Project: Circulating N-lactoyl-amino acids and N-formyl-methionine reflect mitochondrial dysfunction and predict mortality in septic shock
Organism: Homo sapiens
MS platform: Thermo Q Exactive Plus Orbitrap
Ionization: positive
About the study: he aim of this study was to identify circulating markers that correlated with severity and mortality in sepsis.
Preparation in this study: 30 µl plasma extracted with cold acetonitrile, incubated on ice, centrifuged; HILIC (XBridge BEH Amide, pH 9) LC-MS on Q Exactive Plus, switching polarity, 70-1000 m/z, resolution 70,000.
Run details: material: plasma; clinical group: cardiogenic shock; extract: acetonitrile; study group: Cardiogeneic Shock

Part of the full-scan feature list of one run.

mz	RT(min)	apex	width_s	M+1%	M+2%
695.822	1.48	7.9e5	5	-	-
816.591	1.48	7.8e5	5	-	-
869.913	1.48	7.1e5	7	95	-
92.731	1.48	6.8e5	5	-	-
707.474	1.48	6.6e5	5	83	-
806.919	1.48	6.3e5	5	-	-
777.231	1.48	6.3e5	7	127	-
848.652	1.48	6.2e5	6	-	-
762.555	1.48	5.7e5	6	151	-
840.559	1.48	5.0e5	8	113	-
172.133	1.48	5.0e5	8	-	-
980.680	1.48	5.0e5	6	-	-
806.884	1.48	4.9e5	5	138	-
279.064	1.48	4.8e5	6	-	-
283.108	1.48	4.4e5	7	-	-
182.081	1.48	4.3e5	7	-	-
821.258	1.48	4.1e5	5	212	-
835.931	1.48	3.8e5	6	-	-
118.123	1.48	3.5e5	8	-	-
822.635	1.50	1.6e6	8	54	-
89.841	1.50	1.5e6	6	-	-
90.176	1.50	1.1e6	7	-	-
820.584	1.50	1.1e6	6	79	-
363.216	1.50	9.6e5	5	-	-
80.049	1.50	9.5e5	34	-	-
88.288	1.50	8.6e5	5	-	-
89.952	1.50	7.1e5	5	-	-
850.668	1.50	6.0e5	7	48	-
825.885	1.50	4.8e5	5	-	-
85.397	1.50	4.2e5	5	-	-
752.558	1.50	2.4e5	5	-	-
84.507	1.52	1.8e6	3	-	-
221.128	1.52	1.4e6	6	-	-
122.096	1.52	1.2e6	7	-	-
884.923	1.52	8.8e5	5	114	-
651.945	1.52	7.0e5	6	-	-
98.984	1.52	5.5e5	10	-	-
627.419	1.52	4.3e5	5	76	-
724.528	1.52	3.4e5	5	-	-
742.574	1.54	1.7e6	8	49	-
